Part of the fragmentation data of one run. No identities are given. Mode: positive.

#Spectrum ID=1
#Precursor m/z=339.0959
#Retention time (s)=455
178.0570=20 177.0540=100 147.0781=5
146.0326=7 145.0275=37 117.0354=5
109.0309=5 85.0271=4 81.0328=7
69.0303=8
//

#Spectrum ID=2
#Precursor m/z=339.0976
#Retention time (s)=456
178.0562=13 177.0544=100 145.0273=32
127.0380=5 109.0285=7 85.0293=6
81.0294=8
//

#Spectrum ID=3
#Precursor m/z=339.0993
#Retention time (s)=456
219.0930=4 187.1889=4 178.0599=14
177.0539=100 146.0301=6 145.0268=33
133.0980=5 123.0798=4 121.0970=5
117.0356=8 111.0801=10 109.0253=8
85.0262=7 81.0327=10 69.0334=6
//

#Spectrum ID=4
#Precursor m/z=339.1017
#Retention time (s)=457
261.1467=4 178.0587=12 177.0540=100
173.1351=5 145.0272=29 117.0325=6
111.0872=5 105.0831=5 85.0297=6
81.0322=13 71.0493=5 69.0333=4
//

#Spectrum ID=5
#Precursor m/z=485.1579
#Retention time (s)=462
339.1012=9 220.1811=8 219.1746=60
201.1662=6 179.0662=6 178.0579=10
177.1581=12 177.0544=100 147.0659=8
145.0472=16 135.1152=14 129.0541=20
128.0379=7 127.0384=8 123.1245=7
111.0821=7 109.0988=13 109.0279=7
97.1101=6 95.0840=7 85.0292=30
71.0487=22
//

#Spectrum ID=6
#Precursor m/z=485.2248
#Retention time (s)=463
339.1103=18 293.1799=7 237.1899=8
220.1793=12 219.1749=95 178.0602=17
177.0540=100 163.1124=11 147.0623=20
145.0471=13 136.1122=7 135.1083=15
129.0541=41 127.0386=15 121.0968=10
111.0784=7 109.1017=9 107.1215=7
97.0666=8 85.0288=48 71.0491=14
63.0291=8
//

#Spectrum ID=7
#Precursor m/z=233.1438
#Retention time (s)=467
203.1076=6 151.1217=6 145.1008=6
141.0828=5 133.1018=12 130.0768=7
121.0993=6 120.0918=6 119.0852=100
117.0707=12 107.0846=9 105.0688=12
93.0717=11 81.0701=19
//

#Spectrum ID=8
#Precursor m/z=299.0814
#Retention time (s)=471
247.1198=7 223.1372=11 220.1547=5
207.1474=6 205.1191=10 178.0526=7
177.1219=15 177.0562=57 163.1124=5
160.0435=5 159.1163=8 159.0461=15
151.0763=5 131.0519=12 106.0363=11
105.0333=100 103.0520=14 93.0732=10
77.0380=23
//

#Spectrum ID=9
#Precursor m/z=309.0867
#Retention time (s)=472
164.0416=12 163.0390=100 145.0273=12
135.0444=6 117.0331=5 111.0437=5
//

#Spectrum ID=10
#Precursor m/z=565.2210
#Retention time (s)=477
339.1075=16 321.0903=5 178.0569=12
177.0534=100
//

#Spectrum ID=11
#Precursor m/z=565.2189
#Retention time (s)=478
339.1104=16 321.0980=6 195.0673=4
178.0561=10 177.0540=100
//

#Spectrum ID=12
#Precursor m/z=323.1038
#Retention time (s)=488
261.0492=4 259.0760=4 203.1021=4
178.0621=9 177.0558=100 163.0352=5
146.0274=5 145.0292=58 133.0291=6
117.0370=16 107.0807=4
//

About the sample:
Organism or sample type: Eremophila spectabilis
Acquired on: micrOTOF-Q II
Material: leaf extract
Setting: eremean
Phylogenetic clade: h12
Data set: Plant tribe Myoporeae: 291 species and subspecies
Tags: Eremophila, Scrophulariaceae, Myoporeae, diterpenoid, serrulatane, viscidane
